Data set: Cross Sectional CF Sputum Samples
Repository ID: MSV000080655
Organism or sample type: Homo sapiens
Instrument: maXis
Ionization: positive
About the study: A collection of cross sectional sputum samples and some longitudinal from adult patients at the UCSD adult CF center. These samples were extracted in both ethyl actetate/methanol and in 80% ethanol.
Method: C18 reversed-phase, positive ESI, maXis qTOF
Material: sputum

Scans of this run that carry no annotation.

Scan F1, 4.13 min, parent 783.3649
mz,intensity
86.077,19
120.072,13
166.078,14
183.134,20
184.140,12
188.097,18
211.136,23
324.157,13
333.149,13
360.209,12
369.132,53
395.195,15
397.224,17
415.229,100
415.277,26
416.234,39
417.230,19
458.237,14
466.191,43
467.202,16
468.191,18
470.187,12
475.233,12
528.305,18
551.281,23
552.282,25
553.278,12
571.329,17
579.275,66
580.276,27
657.346,13
737.349,13
765.361,15
776.328,13
781.463,23
783.365,35

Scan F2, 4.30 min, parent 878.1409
mz,intensity
136.059,13
136.972,13
185.145,15
201.111,14
215.133,13
229.141,16
245.078,16
260.164,14
278.952,13
279.127,100
280.130,28
284.156,16
316.140,13
327.157,13
360.096,16
386.689,17
412.702,14
557.298,13
561.299,16
571.324,15
574.223,14
575.355,13
585.383,14
630.863,14
635.299,13
643.253,16
643.402,17
651.307,15
682.378,13
693.295,16
714.263,14
731.386,14
757.329,16
759.355,14
777.775,14
814.897,13

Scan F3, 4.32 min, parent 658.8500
mz,intensity
86.078,31
88.017,19
115.094,19
120.065,56
136.061,37
157.045,24
164.907,19
165.043,20
166.853,18
171.096,25
173.115,20
182.068,51
203.133,19
215.128,28
217.127,21
229.139,21
239.095,100
240.095,31
242.140,19
256.090,21
279.123,18
300.153,37
314.664,21
340.684,21
351.125,23
381.143,18
396.264,23
424.730,19
431.728,18
458.295,22
465.704,19
512.770,25
553.227,18
598.257,25
641.311,31
650.379,27

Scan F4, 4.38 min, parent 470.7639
mz,intensity
83.094,34
84.061,36
86.076,82
87.037,40
101.091,43
115.073,43
120.062,41
121.070,35
128.059,37
130.042,35
155.031,38
159.079,40
173.116,61
175.108,39
183.098,42
195.099,41
197.120,90
225.112,50
229.144,37
233.161,43
237.124,64
243.166,36
251.100,49
254.151,100
269.008,34
304.122,37
309.149,37
311.158,56
312.152,51
326.161,39
342.238,36
379.232,54
391.135,36
401.231,56
402.200,62
420.242,68

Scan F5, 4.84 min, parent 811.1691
mz,intensity
84.025,15
104.034,20
120.063,14
160.026,13
184.054,13
185.080,13
187.084,13
187.142,14
191.010,15
203.090,100
207.138,15
217.086,14
229.123,14
230.069,13
248.128,18
258.106,16
337.222,13
415.177,28
427.101,14
445.734,16
483.298,14
484.281,13
494.740,16
495.275,14
514.265,13
520.428,13
589.797,14
591.222,14
599.266,18
614.764,17
630.982,14
675.690,15
703.360,13
727.065,13
741.506,16
763.290,13

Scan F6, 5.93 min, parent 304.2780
mz,intensity
73.046,8
88.056,81
105.069,17
109.098,11
118.071,18
122.068,15
150.944,5
173.070,17
176.102,11
221.872,5
243.900,7
256.255,100
257.256,20
259.168,5
269.273,12
286.277,5
304.278,28

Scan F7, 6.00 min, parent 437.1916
mz,intensity
104.093,11
118.070,9
120.074,14
122.087,8
129.051,11
139.025,7
140.049,12
149.118,10
156.067,13
181.086,7
184.062,7
206.012,8
255.047,10
298.237,7
298.821,7
303.109,9
304.123,9
305.139,8
321.198,5
333.139,8
356.225,12
383.168,11
386.166,7
397.213,14
398.351,9
431.303,5
431.418,6
435.274,15
437.188,100

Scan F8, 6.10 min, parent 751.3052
mz,intensity
113.054,4
128.933,5
129.098,4
136.061,4
136.129,4
145.057,4
147.100,4
157.056,5
184.067,4
185.121,4
186.072,4
187.133,4
214.146,4
233.139,4
244.087,4
246.927,4
275.035,4
275.114,5
282.987,4
283.165,5
286.153,4
308.932,4
327.243,5
337.102,14
354.182,4
355.208,4
388.145,4
410.899,4
420.178,4
437.190,100
437.276,6
438.192,25
439.196,12
444.179,4
453.154,9
661.299,4

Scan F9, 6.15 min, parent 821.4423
mz,intensity
83.085,8
129.080,6
129.096,7
133.876,6
145.086,7
154.079,8
184.071,6
201.128,7
213.077,7
214.129,6
229.120,6
247.018,8
268.177,7
278.112,6
294.100,6
295.322,6
354.126,9
403.239,7
405.228,7
407.230,26
408.243,6
409.252,8
417.075,7
436.154,6
437.189,100
438.192,30
439.185,7
455.192,7
480.260,7
481.346,6
490.275,7
490.299,7
569.059,7
582.793,8
631.082,6
811.445,8

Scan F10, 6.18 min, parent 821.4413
mz,intensity
86.079,9
101.053,15
102.038,7
104.089,8
105.047,8
108.983,7
130.087,8
134.990,8
184.061,8
202.065,10
224.006,9
227.165,8
235.099,8
242.143,9
243.119,9
261.143,7
265.139,8
272.939,10
300.924,8
339.962,8
345.157,10
407.237,30
427.217,7
430.976,9
437.190,100
437.255,9
438.192,20
438.287,10
439.245,9
460.861,9
499.265,7
548.380,11
577.159,8
632.657,10
659.134,7
735.182,9

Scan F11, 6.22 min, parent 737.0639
mz,intensity
86.079,17
136.066,17
148.017,10
175.127,14
184.063,100
242.156,13
265.239,11
267.195,15
275.120,11
286.160,13
325.309,17
337.098,11
349.183,12
351.289,14
401.074,13
403.180,16
407.228,20
431.885,13
434.280,11
437.056,13
437.194,24
467.220,12
490.364,12
501.271,10
510.288,10
513.301,10
516.297,11
529.350,10
545.238,11
553.209,12
574.240,14
620.184,11
645.303,11
660.349,14
669.351,11
734.563,27

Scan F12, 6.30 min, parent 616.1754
mz,intensity
81.052,17
110.057,11
113.007,14
123.104,13
130.053,14
131.979,12
147.013,14
147.100,14
157.082,12
165.114,15
168.026,12
169.043,12
188.141,13
211.027,15
212.092,11
240.044,12
266.144,13
270.932,14
283.014,16
284.015,15
331.150,12
337.275,57
338.279,12
382.670,13
464.273,12
473.185,16
496.219,13
497.136,14
522.717,14
543.202,12
557.155,61
558.120,12
558.155,30
613.514,16
614.197,20
616.178,100

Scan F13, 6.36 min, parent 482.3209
mz,intensity
73.883,4
86.077,5
93.970,3
97.085,4
98.965,5
100.092,4
104.091,5
110.088,6
124.985,13
130.035,4
142.061,5
164.920,4
176.136,4
184.062,100
185.068,11
215.043,4
227.096,5
253.114,5
267.111,4
268.227,5
275.117,4
276.974,3
299.261,7
300.245,4
303.163,4
338.106,9
338.277,5
338.300,10
338.355,6
339.299,3
340.310,6
341.283,4
355.137,4
385.319,4
403.781,4
482.321,10

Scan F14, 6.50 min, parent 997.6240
mz,intensity
138.894,12
184.062,34
185.064,12
214.112,13
272.030,15
337.299,14
361.287,11
376.126,13
385.280,11
393.261,13
462.204,12
472.257,12
478.287,17
479.303,14
494.325,13
500.274,16
500.352,12
502.291,28
503.231,13
520.336,100
521.340,41
522.254,26
523.248,14
524.272,27
542.321,26
543.326,12
546.269,11
547.263,12
548.251,11
566.324,18
598.282,12
624.265,22
624.807,12
690.363,13
695.024,11
810.586,12

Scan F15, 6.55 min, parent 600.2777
mz,intensity
86.075,17
104.090,28
115.936,11
145.048,11
146.969,24
167.969,11
240.901,13
268.207,11
291.974,11
301.200,11
322.985,11
324.122,11
339.277,15
345.900,21
372.403,16
373.040,15
373.075,10
406.278,14
415.242,11
423.155,11
451.191,11
482.743,11
483.244,100
484.233,15
484.250,20
485.188,13
485.311,15
502.257,12
509.243,14
509.287,11
541.309,12
542.317,29
543.316,18
546.254,11
558.287,11
560.297,12

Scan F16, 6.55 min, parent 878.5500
mz,intensity
102.043,9
104.091,32
135.992,10
146.967,9
184.062,9
187.134,10
212.086,11
226.070,9
226.151,10
229.123,10
248.809,11
373.236,11
442.325,9
447.239,10
448.240,9
483.244,28
484.251,20
502.260,10
507.242,10
508.229,10
520.338,9
542.318,100
543.320,42
544.319,18
544.350,9
566.314,15
580.301,10
600.306,9
601.524,9
655.327,9
719.026,11
743.132,9
744.189,11
745.958,10
764.291,9
781.544,9

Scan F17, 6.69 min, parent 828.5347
mz,intensity
86.080,7
117.074,6
120.061,5
124.982,6
146.968,12
173.196,5
181.123,6
184.063,20
207.985,14
217.109,6
227.753,5
239.232,6
302.125,6
313.273,7
313.326,7
314.280,7
339.284,11
367.234,5
411.245,5
455.224,7
459.244,31
460.243,14
460.319,5
461.266,7
493.225,5
516.834,5
518.245,8
518.318,100
519.230,5
519.323,51
520.324,10
547.324,5
568.253,7
614.326,7
692.191,5
826.446,5

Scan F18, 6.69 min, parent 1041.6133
mz,intensity
111.098,5
120.004,6
184.061,24
185.067,5
189.940,5
247.237,5
270.298,5
272.738,6
292.123,5
330.784,5
335.250,6
339.283,71
340.289,14
373.128,6
375.289,6
395.266,6
396.219,5
402.153,6
459.239,15
477.316,5
490.245,6
496.340,19
511.681,5
514.784,5
517.828,5
518.319,100
519.323,35
520.331,19
520.386,6
524.292,28
546.171,5
546.284,13
555.123,5
568.328,5
570.269,5
594.470,7

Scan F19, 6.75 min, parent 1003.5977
mz,intensity
104.091,10
132.109,4
184.065,6
197.784,6
201.932,4
205.180,4
254.726,4
308.286,7
339.285,100
340.286,29
340.337,5
341.283,7
350.782,5
387.296,5
433.232,4
478.297,4
480.304,43
481.308,16
482.315,6
496.337,7
497.356,5
502.285,7
503.305,4
504.132,5
518.320,20
519.329,5
520.318,6
524.274,12
525.274,6
526.275,7
528.308,6
546.195,4
546.277,5
547.287,5
568.329,6
798.170,4

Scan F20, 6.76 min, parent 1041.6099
mz,intensity
104.088,17
165.983,5
184.066,7
185.061,5
339.286,8
340.068,4
345.948,4
357.983,4
366.130,4
383.055,4
391.246,4
459.251,11
460.263,5
480.296,4
481.217,4
483.250,4
484.317,5
496.333,23
497.335,8
502.286,4
518.055,4
518.258,4
518.319,100
519.173,3
519.320,33
520.328,14
546.269,4
546.347,12
548.408,4
562.256,3
568.287,10
616.229,4
715.432,4
719.212,4
793.353,4
845.274,4

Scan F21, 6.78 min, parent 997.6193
mz,intensity
104.089,27
136.061,5
184.060,14
203.041,6
258.129,5
320.165,7
339.284,29
340.282,6
408.686,5
414.930,5
432.931,6
437.185,5
445.261,6
447.213,7
459.241,17
460.249,5
461.249,5
478.330,12
479.325,5
480.317,9
496.337,13
497.338,23
498.341,16
499.339,8
502.279,9
518.319,100
519.324,42
519.440,6
520.325,11
522.347,29
522.439,9
524.275,5
525.269,5
546.354,6
577.360,6
993.654,8

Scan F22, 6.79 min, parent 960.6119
mz,intensity
168.217,4
179.058,4
220.884,5
223.096,4
262.140,5
273.090,5
321.272,5
332.279,5
337.160,4
338.274,4
339.284,100
340.288,31
341.291,5
366.138,5
383.269,5
389.285,5
459.245,6
460.230,4
461.271,4
462.296,5
465.996,8
480.308,21
480.383,5
481.306,6
483.302,5
497.340,5
498.344,4
518.318,9
519.317,11
525.237,4
544.292,4
544.335,5
545.340,6
568.333,5
569.339,4
956.536,4

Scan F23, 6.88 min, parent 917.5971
mz,intensity
97.986,7
136.064,8
150.090,7
184.062,11
186.070,8
237.060,7
265.242,7
284.279,7
307.111,8
308.287,7
339.282,45
340.290,14
419.247,11
420.294,7
421.285,8
438.293,60
439.297,33
460.260,9
462.295,25
463.294,18
466.657,7
480.304,100
481.306,38
482.262,9
483.269,7
485.257,24
486.260,7
519.317,9
543.512,7
544.335,33
545.336,19
545.428,13
546.327,9
546.358,10
783.573,8
892.404,7

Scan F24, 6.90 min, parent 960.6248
mz,intensity
104.089,9
124.982,3
184.061,28
233.176,3
247.237,3
255.043,4
265.262,3
284.290,5
284.313,3
303.097,4
323.163,4
339.284,16
339.328,4
438.294,15
439.299,4
440.287,3
460.269,3
462.294,6
464.564,3
480.307,22
481.304,9
482.263,4
482.356,15
483.360,6
485.261,3
504.343,7
505.346,6
520.347,4
522.352,100
523.356,42
524.271,9
524.362,15
525.261,6
525.365,5
544.333,11
545.350,4

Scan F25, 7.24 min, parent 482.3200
mz,intensity
85.082,11
95.063,13
104.089,11
109.027,15
115.898,11
130.053,10
135.101,15
136.027,25
137.121,12
138.026,13
140.053,23
141.152,10
142.960,15
146.970,10
150.993,11
155.167,11
162.040,11
184.060,12
187.074,10
194.987,11
207.069,14
246.971,13
250.945,11
267.259,13
285.273,13
287.113,11
308.285,22
310.297,20
337.094,26
338.099,12
339.281,10
341.298,100
342.305,49
357.182,12
381.314,11
388.110,10

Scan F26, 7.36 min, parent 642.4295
mz,intensity
85.078,8
97.044,7
133.073,8
135.096,8
153.124,7
154.109,7
162.047,7
184.065,6
197.053,8
213.926,7
215.047,8
264.273,7
269.126,6
301.056,9
301.134,43
302.143,15
303.139,9
305.171,6
337.088,7
363.245,30
364.278,100
365.281,27
366.154,8
367.266,7
368.192,9
373.252,7
411.049,6
459.225,8
465.232,7
487.288,8
497.380,8
526.286,15
527.273,8
587.238,7
610.382,7
640.367,7

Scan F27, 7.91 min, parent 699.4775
mz,intensity
81.050,9
83.067,10
103.990,8
123.097,8
125.077,7
133.075,8
137.147,8
184.061,100
185.070,7
185.089,7
218.906,7
220.052,7
224.116,9
264.263,7
268.256,8
277.225,7
288.975,8
294.220,8
319.109,7
321.232,7
322.262,15
337.116,7
337.269,30
339.281,10
348.244,7
361.229,80
362.236,28
363.251,13
364.252,14
365.135,7
365.173,7
377.234,8
385.240,9
401.261,13
519.360,7
643.362,10

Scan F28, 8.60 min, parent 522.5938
mz,intensity
98.967,9
124.985,8
133.070,7
133.093,9
140.057,6
167.035,8
168.024,8
184.061,9
197.147,6
224.247,6
229.099,7
249.974,5
251.857,6
268.256,7
270.308,8
288.040,7
303.160,8
316.250,5
325.211,9
337.095,7
341.290,7
348.347,10
349.351,7
349.377,7
366.115,7
366.369,7
377.268,6
400.461,5
405.297,8
406.282,7
449.516,9
492.528,6
515.606,6
520.270,5
520.483,5
522.594,100

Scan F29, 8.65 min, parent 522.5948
mz,intensity
55.914,11
79.033,8
86.075,8
97.048,10
121.140,6
128.066,14
140.051,6
149.118,8
155.006,12
162.035,6
167.029,9
184.062,12
228.116,9
253.168,6
254.241,10
264.263,6
270.307,18
293.198,8
310.230,10
326.216,9
339.289,8
348.367,6
348.408,5
379.286,6
380.274,6
399.745,9
435.309,12
445.341,10
447.298,11
455.097,6
461.835,6
467.087,10
504.311,6
519.269,9
520.910,8
522.593,100

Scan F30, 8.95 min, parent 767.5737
mz,intensity
66.048,5
86.078,5
97.046,5
105.055,5
107.065,4
120.951,4
131.073,5
135.064,5
146.970,20
153.959,5
154.994,4
167.962,4
179.165,4
183.849,5
184.062,100
185.067,9
279.260,7
313.260,4
319.103,5
361.225,4
398.653,4
459.242,6
513.127,4
561.514,4
563.531,5
574.980,4
583.500,9
586.484,5
587.546,7
609.319,5
627.534,5
706.500,6
707.497,12
708.501,11
709.513,7
767.580,6

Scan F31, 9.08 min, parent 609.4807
mz,intensity
81.050,6
81.064,5
93.055,7
104.089,9
133.068,9
157.095,6
161.069,10
184.060,18
184.880,5
194.893,5
207.132,8
223.968,5
235.093,8
241.117,7
262.250,5
264.130,9
277.222,6
281.145,6
282.306,5
285.263,7
325.157,7
326.747,9
327.168,6
327.222,100
328.226,24
329.841,8
332.152,4
337.339,7
398.189,9
447.214,5
508.606,8
526.213,7
553.350,9
562.393,5
606.385,7
607.404,6

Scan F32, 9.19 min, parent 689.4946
mz,intensity
99.058,12
120.969,15
129.076,13
137.121,12
143.065,15
157.008,16
173.084,11
184.062,100
185.065,24
189.182,13
191.136,16
224.158,12
255.047,13
261.153,13
277.023,14
312.813,12
314.277,12
321.250,15
327.223,11
334.199,11
335.218,11
342.746,14
349.195,13
353.215,12
365.253,11
368.245,12
374.228,11
391.243,23
405.978,14
427.254,12
450.385,13
521.364,11
589.398,15
677.569,15
687.488,51
689.496,39

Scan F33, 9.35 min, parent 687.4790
mz,intensity
91.050,16
103.998,18
109.083,16
125.082,17
127.143,19
134.995,33
156.107,16
167.028,17
171.984,16
184.064,42
194.990,16
206.081,17
231.050,18
288.833,17
313.263,37
318.283,15
319.216,16
342.860,17
345.198,16
397.336,16
411.117,17
411.956,17
433.258,23
453.347,18
484.007,25
493.261,19
505.343,16
547.367,20
550.473,16
603.183,16
610.986,17
635.295,18
684.461,32
685.450,35
685.509,16
687.473,100

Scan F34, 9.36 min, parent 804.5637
mz,intensity
109.083,9
117.052,11
119.068,9
124.982,16
135.101,9
146.968,15
175.096,10
184.061,100
185.063,12
186.070,10
240.091,9
240.303,11
255.117,12
283.992,9
294.315,11
336.285,8
352.177,9
361.278,15
387.284,8
388.282,15
393.254,8
419.298,9
429.249,10
444.272,9
473.230,9
535.304,9
543.231,9
599.498,9
622.479,10
623.510,10
662.558,10
706.512,9
747.483,14
749.508,17
759.523,14
804.555,15

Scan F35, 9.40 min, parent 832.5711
mz,intensity
109.083,7
129.037,8
146.820,8
147.032,8
152.995,11
184.061,100
189.064,8
199.131,8
203.169,7
204.076,8
207.995,9
216.922,8
226.940,8
262.214,8
269.105,9
325.268,8
361.268,10
362.306,8
389.298,7
407.244,7
429.125,10
505.338,9
587.492,9
651.384,7
651.450,8
651.524,14
652.598,17
673.187,8
734.454,8
773.496,9
776.598,13
778.851,7
790.580,7
830.546,12
830.695,7
832.570,9

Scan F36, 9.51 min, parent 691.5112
mz,intensity
119.070,13
128.938,11
129.042,11
165.093,18
166.086,14
184.022,14
184.062,100
185.067,13
198.165,10
203.047,12
232.067,10
268.276,10
277.268,16
277.888,11
313.259,10
320.852,11
331.171,13
333.202,13
339.186,10
340.284,12
356.217,10
397.063,12
407.096,12
425.300,10
508.871,12
509.346,10
533.374,11
549.497,10
561.267,11
562.459,9
671.471,10
673.507,12
687.217,9
688.485,17
689.493,32
691.504,33

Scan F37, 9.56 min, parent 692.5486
mz,intensity
72.972,9
124.984,16
151.010,7
151.061,8
184.062,100
185.061,11
186.068,10
209.123,7
227.126,7
230.974,7
242.837,9
264.250,7
271.116,8
293.164,9
296.047,9
299.199,9
301.207,9
302.810,7
313.266,10
353.214,19
361.096,7
367.276,8
445.202,8
450.511,7
482.369,9
483.363,7
535.396,8
546.334,7
551.336,7
552.359,8
593.356,7
608.865,7
624.464,8
677.470,8
689.486,16
690.497,11

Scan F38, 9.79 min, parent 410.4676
mz,intensity
102.083,12
108.037,8
121.085,13
151.992,12
176.057,13
184.060,9
184.878,8
189.004,8
189.822,6
201.151,12
214.241,10
222.963,12
241.195,7
242.269,7
243.280,8
280.149,7
298.138,6
301.132,5
307.858,7
311.131,8
320.749,10
321.123,6
325.136,10
352.397,12
367.368,7
371.177,6
410.467,100

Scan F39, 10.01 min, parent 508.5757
mz,intensity
97.083,8
103.994,9
121.079,11
158.957,7
168.026,7
171.055,8
177.106,11
184.876,7
185.877,9
205.915,7
221.141,7
231.942,7
238.903,6
240.264,8
254.045,9
254.872,9
270.298,9
271.240,11
282.269,9
282.309,10
312.036,9
327.269,13
335.061,7
356.679,7
405.109,9
441.377,10
447.298,7
464.517,8
465.173,7
478.729,7
487.810,9
492.577,12
501.868,7
503.901,7
506.313,8
508.579,100

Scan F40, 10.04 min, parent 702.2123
mz,intensity
117.078,11
122.932,11
149.123,11
176.136,11
184.062,100
186.066,13
200.942,10
211.970,14
223.052,11
226.944,16
251.920,10
279.253,13
296.177,10
313.266,10
333.189,11
337.267,25
337.328,13
338.270,11
339.283,29
340.281,22
355.059,17
356.056,14
362.965,12
364.255,22
365.188,12
371.094,39
372.099,10
446.814,11
470.276,11
491.153,11
561.509,21
563.539,18
564.880,11
605.534,11
639.446,12
699.504,22
